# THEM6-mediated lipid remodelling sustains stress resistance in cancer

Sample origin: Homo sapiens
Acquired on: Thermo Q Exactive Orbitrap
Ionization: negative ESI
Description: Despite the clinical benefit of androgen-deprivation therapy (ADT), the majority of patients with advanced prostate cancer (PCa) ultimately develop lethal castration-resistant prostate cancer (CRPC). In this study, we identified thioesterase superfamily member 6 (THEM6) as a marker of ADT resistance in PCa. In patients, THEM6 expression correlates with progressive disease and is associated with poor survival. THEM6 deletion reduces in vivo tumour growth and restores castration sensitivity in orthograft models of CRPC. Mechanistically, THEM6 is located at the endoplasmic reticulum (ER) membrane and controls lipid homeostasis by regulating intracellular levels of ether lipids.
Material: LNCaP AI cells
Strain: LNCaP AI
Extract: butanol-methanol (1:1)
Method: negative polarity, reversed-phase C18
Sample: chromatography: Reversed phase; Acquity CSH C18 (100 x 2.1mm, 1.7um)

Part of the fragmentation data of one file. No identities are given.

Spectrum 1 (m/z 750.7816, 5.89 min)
78.9589/132;96.9696/529;176.9354/142;194.9465/246;216.9281/184;
244.2320/119;277.8181/117;420.8258/668;438.8377/437;456.8475/1000;
542.9847/122

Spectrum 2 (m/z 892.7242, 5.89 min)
96.9697/589;140.9017/608;170.8143/525;285.9120/589;296.3678/693;
322.2637/561;352.8458/599;356.8279/579;411.3206/570;435.4467/606;
544.7529/1000;580.7802/844;686.1696/592;830.3632/682

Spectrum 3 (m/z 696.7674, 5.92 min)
136.8193/541;194.9471/542;289.0748/517;526.7467/1000;531.1971/576;
544.7537/672;545.3301/648;600.4279/550

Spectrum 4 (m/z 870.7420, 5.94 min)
96.9696/596;147.1342/441;176.9374/633;194.9480/488;306.8521/462;
442.8041/657;460.8173/1000;478.8278/613;576.8056/730;723.4487/560

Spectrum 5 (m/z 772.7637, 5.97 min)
96.9697/296;136.1390/148;182.9319/160;194.9463/233;255.8753/185;
263.8279/182;393.8725/179;424.7977/199;442.8077/1000;460.8152/792;
478.8280/267;489.5269/167;642.6283/177;692.1630/234

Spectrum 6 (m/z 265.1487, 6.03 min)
96.9601/286;265.1481/1000

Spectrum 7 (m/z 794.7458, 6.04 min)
88.9639/246;210.1146/256;250.2189/242;279.2342/1000;526.7434/364;
562.7583/331;598.7828/341

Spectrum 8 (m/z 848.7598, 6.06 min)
64.9741/193;96.9696/443;155.1563/277;194.9467/795;208.0662/217;
420.8223/311;438.8326/283;456.8452/1000;675.1340/266

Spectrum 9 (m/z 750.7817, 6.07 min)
78.9588/117;96.9695/380;161.2114/120;175.8504/79;176.9365/122;
194.9469/183;216.9278/135;261.3269/93;261.8460/89;402.8115/176;
420.8268/472;438.8367/360;456.8448/1000;472.0213/90

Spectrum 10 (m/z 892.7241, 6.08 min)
70.9296/803;90.8885/840;201.1349/882;288.0649/882;402.7218/917;
885.4548/1000

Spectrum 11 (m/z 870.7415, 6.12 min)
96.9697/938;98.8700/625;135.1541/615;170.9098/631;252.0790/719;
357.8917/677;460.8157/1000;478.8318/883

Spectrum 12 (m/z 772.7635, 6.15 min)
96.9697/358;194.9469/232;301.2063/206;352.4248/215;424.7964/490;
442.8020/1000;460.8165/369;478.8311/927

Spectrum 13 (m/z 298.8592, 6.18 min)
56.9784/876;105.1398/973;142.8977/1000

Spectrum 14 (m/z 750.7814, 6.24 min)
55.0068/64;64.9158/62;96.9694/309;176.9356/89;194.9471/148;
195.8206/70;216.9289/283;233.2839/70;318.8784/103;397.4232/80;
420.8255/427;438.8365/316;456.8462/1000

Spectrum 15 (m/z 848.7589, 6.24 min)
87.1227/183;96.9696/667;174.0615/183;194.9466/287;216.9271/221;
336.7805/185;411.1788/218;456.8486/1000;612.0797/192

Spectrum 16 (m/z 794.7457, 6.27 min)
82.0156/186;96.9695/201;125.8796/214;279.2328/1000;303.2338/232;
305.2484/808;369.8123/211;383.8124/187;526.7451/358;544.7579/308;
562.7613/255;580.7786/272

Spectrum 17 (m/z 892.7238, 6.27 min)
62.0544/746;139.0476/833;174.2187/829;360.9054/886;395.2381/866;
482.8058/1000

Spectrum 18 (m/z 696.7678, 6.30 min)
68.0334/386;78.9589/394;80.0909/329;96.9698/380;360.1373/481;
526.7450/1000;544.7535/796;573.2366/450;615.8729/475

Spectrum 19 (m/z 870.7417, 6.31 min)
96.9696/846;112.0362/609;118.9286/607;176.9362/841;442.8128/758;
460.8189/1000;478.8266/972;576.8034/813;656.2227/767;734.1924/768

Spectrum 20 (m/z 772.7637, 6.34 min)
54.9106/133;96.9698/377;98.0436/208;151.1662/223;156.0827/182;
218.2151/170;323.7777/176;345.1357/204;424.7949/305;442.8080/1000;
460.8169/827;478.8284/375;600.8447/216

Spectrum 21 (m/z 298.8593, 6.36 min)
61.9743/857;141.1682/1000

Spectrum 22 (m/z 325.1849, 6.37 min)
51.0211/7;91.3239/18;183.0119/12;325.1846/1000

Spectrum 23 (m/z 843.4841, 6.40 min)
89.9068/61;96.9601/166;96.9698/91;148.1825/68;249.9890/75;
253.2181/1000;281.2492/887;328.8835/68;357.9150/74;607.3494/89;
685.8967/81;745.5040/273;750.2245/94;823.7701/84

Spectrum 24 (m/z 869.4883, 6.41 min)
74.0021/24;78.9589/195;88.9774/24;96.9697/1000;115.8537/23;
176.9360/51;194.9476/50;253.8040/29;267.8909/26;271.0628/26;
337.3394/29;390.7818/27;659.5222/61;771.5163/50

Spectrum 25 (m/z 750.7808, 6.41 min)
82.8785/97;216.9301/176;318.8741/181;402.8126/148;420.8243/566;
438.8327/504;456.8466/1000

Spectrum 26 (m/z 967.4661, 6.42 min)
78.9587/248;96.9696/1000;176.9367/50;194.9472/146;252.1442/35;
287.1076/33;659.5121/79;771.5113/446

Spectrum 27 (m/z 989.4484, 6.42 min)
71.0109/40;77.9814/36;78.9586/193;96.9694/418;193.7813/41;
198.9181/710;216.9285/1000;545.3653/47;888.1143/54;936.6337/43

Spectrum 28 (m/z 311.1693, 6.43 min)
91.3246/23;183.0120/17;311.1693/1000

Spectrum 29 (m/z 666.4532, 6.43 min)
63.9929/29;147.9638/32;153.0585/28;207.1777/29;303.2332/1000;
380.2206/172;543.8993/42;549.7147/30;590.5841/29;657.6910/29;
666.4513/55

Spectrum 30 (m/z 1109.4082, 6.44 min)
78.9587/102;96.9695/196;216.9279/236;300.8658/1000;318.8766/965;
336.8885/485;539.4711/128;583.4355/135;670.3970/146;771.5278/128;
1013.9719/135

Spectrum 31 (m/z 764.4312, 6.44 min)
259.2430/98;303.2332/1000;380.2194/140;435.4247/76;458.9407/81;
666.4506/297

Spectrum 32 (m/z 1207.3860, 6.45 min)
96.9693/156;194.7864/130;216.9276/204;300.8658/529;318.8783/1000;
336.8885/778;345.9084/110;436.4591/122;513.5557/132

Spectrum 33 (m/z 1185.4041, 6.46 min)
96.9697/352;192.8902/150;198.9180/294;216.9282/1000;315.0663/141;
568.0651/168;582.7358/161;1183.3239/161

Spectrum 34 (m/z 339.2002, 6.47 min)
84.9953/25;92.9021/28;180.7996/28;268.2793/31;339.2004/1000

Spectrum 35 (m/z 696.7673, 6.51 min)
51.0339/322;65.0800/339;96.9694/594;224.9019/411;260.0271/468;
307.6913/411;526.7466/1000;544.7525/483;586.4241/488

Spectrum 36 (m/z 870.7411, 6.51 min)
75.0260/166;96.9696/1000;153.9884/192;311.2593/191;442.8058/360;
460.8162/376;478.8237/223;576.8078/274

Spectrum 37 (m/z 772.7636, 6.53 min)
96.9696/1000;253.2171/600;254.2216/279;279.2333/309;280.2358/253;
281.2498/792;282.2527/283;305.2483/207;307.2643/221;308.2683/223;
424.7943/225;442.8086/821;460.8170/814;478.8278/331

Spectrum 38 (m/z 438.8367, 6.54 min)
54.4407/594;56.0410/518;82.7987/595;92.5517/597;96.9697/1000;
123.8275/632;136.7918/720;212.3391/729;241.8762/630

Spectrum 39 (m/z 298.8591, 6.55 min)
58.1246/202;83.3367/252;88.1747/243;91.3246/1000;97.0052/257;
101.6167/245;112.4639/244;120.7326/292;146.4513/284;162.3277/279;
255.8420/274

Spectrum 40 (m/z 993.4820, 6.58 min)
78.9586/310;96.9695/1000;101.9735/65;176.9362/95;194.9468/81;
205.2069/73;404.4196/80;532.6657/75;538.9832/72;596.3036/76;
632.3375/77;797.5240/379;850.1707/91

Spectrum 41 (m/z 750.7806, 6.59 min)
96.9695/137;194.9463/118;198.9177/151;216.9268/105;420.8264/223;
438.8349/226;456.8459/1000

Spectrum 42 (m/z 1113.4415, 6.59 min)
78.9588/146;96.9695/264;194.9464/79;198.9177/539;216.9285/1000;
408.0367/45;723.3336/42;790.4931/42

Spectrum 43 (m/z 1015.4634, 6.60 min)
78.9587/187;96.9697/396;198.9181/800;216.9287/1000;234.1683/48;
326.7723/49;354.0452/50;370.7798/56;442.2072/48;869.9244/64

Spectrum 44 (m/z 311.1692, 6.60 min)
168.9891/9;183.0122/30;311.1691/1000

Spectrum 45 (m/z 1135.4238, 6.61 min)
96.9695/155;108.8761/99;171.9783/96;198.9171/110;216.9282/203;
300.8650/817;318.8767/1000;336.8860/120;342.7684/109;342.8097/110;
531.3861/121;549.1603/141;1037.4293/118

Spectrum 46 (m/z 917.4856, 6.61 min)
78.9588/212;91.0168/88;96.9697/805;192.2160/87;198.9181/1000;
204.0070/87;216.9295/703;218.9705/109;349.1356/93;378.7203/107;
583.5418/109;893.7636/112

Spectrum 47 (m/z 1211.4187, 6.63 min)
91.9740/89;96.9636/95;96.9696/462;137.8427/111;146.1862/107;
176.9347/108;195.8074/137;198.9184/256;216.9285/1000;235.8151/104;
251.9534/119;368.1842/122;886.2034/127;1157.4916/134

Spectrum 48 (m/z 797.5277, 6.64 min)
78.9588/258;96.9696/1000;168.0431/34;281.2488/761;282.2513/121;
283.2553/26;303.2341/33;304.2360/82;305.2485/646;306.2512/62;
685.5306/83;797.5384/159

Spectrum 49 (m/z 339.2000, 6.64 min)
60.0771/22;64.9793/28;154.1821/28;316.2805/32;339.2003/1000

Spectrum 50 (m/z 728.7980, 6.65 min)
430.2326/329;434.8643/1000;521.0653/269;576.8016/356

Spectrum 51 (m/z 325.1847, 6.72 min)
58.0561/7;123.0056/8;183.0123/18;285.9068/10;325.1846/1000

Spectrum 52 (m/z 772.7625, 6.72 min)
152.9960/53;253.2181/85;254.2207/29;279.2332/1000;280.2367/688;
281.2491/803;282.2525/673;307.2633/28;308.2691/44;442.8059/51;
460.8183/27;478.8258/23

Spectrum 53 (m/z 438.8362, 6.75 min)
78.9587/212;96.9696/1000;141.8304/166;183.0918/162;300.8666/379;
340.2014/170

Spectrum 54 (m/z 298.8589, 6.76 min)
188.1989/959;294.8515/923;298.8593/1000

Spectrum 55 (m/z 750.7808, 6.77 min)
96.9696/147;166.1739/98;176.9356/110;194.9469/152;216.9278/113;
253.2166/110;318.8779/156;340.8606/119;394.2677/122;402.8148/118;
420.8251/189;438.8343/221;456.8454/1000;646.7043/109

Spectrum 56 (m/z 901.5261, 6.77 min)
78.9588/568;95.9293/52;96.9697/65;152.9959/354;171.0064/1000;
255.1681/50;255.2334/448;281.2483/281;282.1578/71;536.8241/61;
606.6274/56;673.4848/271;755.4413/56;901.5253/254

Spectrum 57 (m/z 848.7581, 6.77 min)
63.9624/208;89.9399/233;194.9459/373;315.0813/224;339.6525/240;
370.4097/276;412.6549/247;417.3361/266;456.8448/1000

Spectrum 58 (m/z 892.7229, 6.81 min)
67.0611/613;77.0435/600;96.9778/646;121.9170/639;244.1142/686;
320.8485/713;511.9041/828;598.7839/1000

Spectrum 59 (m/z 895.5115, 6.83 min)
78.9587/191;96.9601/274;96.9697/822;145.0072/146;205.0248/152;
279.2338/590;281.2487/154;305.2499/168;307.2638/1000;408.3359/154;
435.1750/148;644.8270/139;653.5432/179;797.5410/252

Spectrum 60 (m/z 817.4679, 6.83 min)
77.9409/30;96.9600/53;152.9959/43;227.2017/313;281.2491/1000;
363.1956/46;368.4454/41;521.5619/37;719.4948/512

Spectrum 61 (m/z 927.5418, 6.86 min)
78.9588/648;96.9692/89;152.9962/275;171.0065/1000;218.7432/74;
281.2481/584;306.9970/64;320.3684/60;417.2411/111;435.2518/68;
906.9604/83;927.5438/135

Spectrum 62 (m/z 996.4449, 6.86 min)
78.9588/230;95.1022/38;96.9696/1000;102.0993/41;158.1736/45;
176.9362/258;187.8453/49;194.9463/311;306.6812/49;376.7823/55;
395.6731/54;698.2805/50;716.1461/53;852.1734/56

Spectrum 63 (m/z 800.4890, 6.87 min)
78.9589/231;87.8951/22;96.9697/1000;134.0460/27;423.2856/29;
529.5167/25;719.6013/30

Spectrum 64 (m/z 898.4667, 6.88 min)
78.9586/216;96.9696/1000;176.9366/187;194.9467/214;266.8689/30;
306.1154/34;385.1874/35;542.3543/40;600.9694/36

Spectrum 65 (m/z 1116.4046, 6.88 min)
78.9586/99;96.9697/225;106.8612/58;174.9643/55;194.9468/63;
198.9178/467;216.9285/1000;341.0010/56;348.8418/55;383.8118/56;
425.1148/69;484.8680/57;801.3470/71;1101.7561/59

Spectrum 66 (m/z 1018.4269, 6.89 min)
77.0665/72;78.9587/99;96.9698/406;101.1252/81;110.0482/94;
118.9236/76;198.9185/568;216.9284/1000

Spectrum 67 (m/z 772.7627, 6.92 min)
152.9955/69;158.1921/42;176.9350/48;194.9467/58;279.2333/887;
280.2370/791;281.2493/1000;282.2525/755;442.8070/251;446.8029/46;
460.8192/189;478.8337/163;481.4414/48;643.5895/58

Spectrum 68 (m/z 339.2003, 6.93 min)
77.9345/19;78.9581/22;302.8710/25;339.2001/1000

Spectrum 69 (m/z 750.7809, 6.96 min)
96.9697/159;194.9468/238;248.2187/113;364.8980/115;373.2574/111;
402.8172/140;411.9629/120;420.8237/202;438.8360/268;456.8494/1000;
541.0410/135

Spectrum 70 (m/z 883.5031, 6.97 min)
74.0852/29;78.9588/283;96.9696/1000;176.9360/48;194.9471/65;
198.1680/33;388.6747/35;464.3221/33;673.5380/60;750.3465/39;
785.5260/52

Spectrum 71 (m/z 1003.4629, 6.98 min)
78.9586/105;96.9697/575;140.8523/56;198.9183/727;216.9288/1000;
533.4246/68;607.1394/75

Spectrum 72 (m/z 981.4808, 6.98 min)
78.9587/253;96.9694/1000;124.0156/65;128.0273/79;194.9460/162;
320.3570/67;363.0604/77;431.1808/77;514.6941/70;673.5267/105;
785.5223/327

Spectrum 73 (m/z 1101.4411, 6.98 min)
78.9587/255;95.0683/70;96.9697/172;191.9668/87;198.9185/497;
216.9286/1000;228.8282/82;314.9039/103;532.1431/85;647.9470/85

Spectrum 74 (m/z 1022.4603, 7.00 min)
78.9588/439;83.9380/57;96.9698/1000;176.9364/261;194.9468/319;
210.7795/63;346.0279/79;458.8470/68;541.3016/69;663.6896/84;
826.5040/137

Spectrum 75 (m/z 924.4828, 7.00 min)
66.9429/35;78.9588/259;87.8937/39;96.9696/1000;170.0025/46;
176.9363/173;194.9467/68;198.9190/36;280.7217/46;325.2079/45;
712.6907/46;856.4750/53

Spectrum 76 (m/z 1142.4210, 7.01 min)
96.9694/402;179.1479/80;198.9182/573;216.9287/1000;314.9049/116;
436.9156/102;449.1106/91;459.6519/100;476.3995/98;660.6932/100

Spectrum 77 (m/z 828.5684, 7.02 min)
78.9589/102;96.9697/327;105.9109/81;152.9965/262;190.0833/73;
204.7908/73;222.9999/88;241.0124/458;241.2172/675;288.2934/836;
377.2152/96;539.2642/125;776.8021/77;828.5677/1000

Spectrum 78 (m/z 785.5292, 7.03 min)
78.9588/226;96.9696/1000;267.2336/330;279.2331/310;281.2488/583;
293.2486/494;295.2643/280;307.2642/280;462.7180/68;785.5408/78

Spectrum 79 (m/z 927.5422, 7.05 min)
78.9589/469;115.9834/219;171.0070/972;281.2495/1000;360.3340/234;
429.2065/249;593.6191/224

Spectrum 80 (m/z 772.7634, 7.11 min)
87.8937/155;96.9696/213;117.1365/188;131.9796/183;176.9350/167;
213.0362/174;279.2334/874;280.2373/423;281.2475/1000;282.2542/407;
423.4315/224;442.8076/806;460.8174/999;478.8281/334

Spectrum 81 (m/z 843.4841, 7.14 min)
96.9601/100;101.0316/69;146.8374/74;152.9963/73;253.2186/486;
279.2354/102;281.2484/1000;539.4579/79;671.5949/92;745.5022/561;
779.0999/96

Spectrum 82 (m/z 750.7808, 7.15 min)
61.9628/92;96.9697/235;176.9357/162;189.1668/104;194.9472/218;
216.9286/137;402.8120/136;420.8255/525;438.8376/229;456.8461/1000;
460.4668/118;524.2998/109;545.4153/141;545.9673/128

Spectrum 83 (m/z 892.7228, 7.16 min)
262.1969/982;268.0834/1000;542.4311/848;544.7457/836

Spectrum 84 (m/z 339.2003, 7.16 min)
285.1391/24;302.8700/32;309.3527/24;339.2001/1000

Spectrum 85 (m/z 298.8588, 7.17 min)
51.9827/1000;59.9510/928

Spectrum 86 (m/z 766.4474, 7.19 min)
84.9224/22;107.0505/26;164.0680/25;194.9466/36;230.1491/28;
305.2491/1000;306.2515/62;362.9616/29;380.2196/60;436.7913/45;
472.8112/45;668.4659/207;717.4887/33

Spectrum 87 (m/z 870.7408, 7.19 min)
74.9319/103;91.8638/111;200.9784/118;241.0124/162;242.0130/117;
281.2477/1000;432.7859/128;442.8133/139;460.8187/231;501.5292/118;
526.6967/120;542.2296/149;576.7975/178;772.5226/214

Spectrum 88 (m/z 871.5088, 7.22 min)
96.9601/156;216.1253/22;244.1625/27;281.2489/1000;283.2668/27;
400.9726/24;773.5355/190

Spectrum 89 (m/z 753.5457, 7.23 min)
78.9588/185;152.9959/391;241.2178/1000;284.8184/90;288.2929/523;
377.2101/355;543.4133/100;666.5078/378

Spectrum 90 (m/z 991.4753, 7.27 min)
73.8812/32;82.9767/32;96.9699/43;159.7977/35;281.2489/1000;
601.4959/49;700.9664/43;773.5342/348;839.7917/46

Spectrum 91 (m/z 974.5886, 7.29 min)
78.9586/300;96.9696/1000;114.9627/39;310.3466/33;317.7961/36;
364.2045/35;398.0628/36;569.5252/39
